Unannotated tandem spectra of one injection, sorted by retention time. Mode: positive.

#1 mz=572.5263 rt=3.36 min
149.011  23%; 223.069  15%; 380.077  14%; 403.866  12%; 407.729  19%; 479.229  12%; 506.287  12%; 519.234  12%; 526.514  100%; 527.015  23%; 538.259  18%; 547.010  14%; 551.760  13%; 570.288  18%

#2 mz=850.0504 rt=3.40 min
135.120  6%; 339.948  6%; 492.247  7%; 523.965  7%; 563.959  10%; 670.594  9%; 713.983  7%; 756.185  8%; 807.899  6%; 808.003  100%; 809.004  13%; 809.997  8%; 847.134  6%; 850.052  37%

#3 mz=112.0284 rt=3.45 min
88.025  17%; 92.938  6%; 93.022  51%; 100.013  9%; 108.955  7%; 112.030  100%

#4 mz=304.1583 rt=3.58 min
122.017  13%; 149.016  16%; 154.125  17%; 212.109  12%; 224.915  15%; 233.200  14%; 240.764  12%; 248.013  20%; 251.127  12%; 258.117  14%; 269.236  13%; 282.068  15%; 287.132  14%; 304.155  100%

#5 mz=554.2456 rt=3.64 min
163.970  3%; 300.784  2%; 462.264  2%; 480.282  2%; 498.289  3%; 500.226  6%; 501.216  4%; 508.261  3%; 518.227  16%; 519.234  5%; 520.247  3%; 536.235  39%; 537.231  5%; 554.247  100%

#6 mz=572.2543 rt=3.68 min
131.008  18%; 446.992  21%; 491.384  29%; 516.052  17%; 526.508  100%; 528.844  23%; 534.195  31%; 536.307  28%; 538.246  20%; 552.195  33%; 553.211  20%; 554.253  32%; 555.637  22%; 570.218  39%

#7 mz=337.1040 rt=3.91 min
129.067  12%; 165.148  9%; 177.008  18%; 211.146  11%; 230.003  12%; 237.172  14%; 263.009  12%; 278.972  10%; 287.123  11%; 299.049  9%; 308.006  12%; 316.033  13%; 335.227  14%; 337.105  100%

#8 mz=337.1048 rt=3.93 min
137.061  55%; 140.895  45%; 141.992  51%; 146.105  41%; 184.035  47%; 190.999  62%; 219.076  68%; 239.251  45%; 253.013  43%; 254.066  100%; 280.090  62%; 286.937  62%; 313.088  45%; 315.022  47%

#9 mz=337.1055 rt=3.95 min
139.075  10%; 182.839  8%; 199.142  8%; 229.022  10%; 253.042  12%; 265.063  10%; 270.046  12%; 279.060  9%; 306.184  10%; 308.114  11%; 313.049  13%; 319.287  9%; 335.171  14%; 337.105  100%

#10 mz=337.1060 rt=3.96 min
178.156  6%; 203.143  6%; 228.990  8%; 253.017  7%; 256.945  7%; 261.027  6%; 271.071  6%; 273.107  8%; 276.919  6%; 291.829  8%; 300.029  6%; 318.045  8%; 327.018  7%; 337.106  100%

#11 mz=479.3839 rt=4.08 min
83.021  7%; 225.050  8%; 245.017  7%; 291.887  7%; 348.187  9%; 363.995  8%; 385.025  12%; 386.180  11%; 403.007  12%; 425.357  21%; 431.136  7%; 443.363  17%; 462.256  9%; 479.387  100%

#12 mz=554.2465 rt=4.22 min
96.043  4%; 148.003  3%; 266.033  3%; 443.053  3%; 500.216  8%; 518.228  6%; 519.218  3%; 534.353  4%; 536.242  9%; 537.235  3%; 538.230  4%; 538.282  4%; 552.352  13%; 554.247  100%

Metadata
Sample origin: Mus musculus
Acquired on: Bruker impact HD (Q-TOF)
Time: embryonic day 17.5
Material: maternal small intestine
Data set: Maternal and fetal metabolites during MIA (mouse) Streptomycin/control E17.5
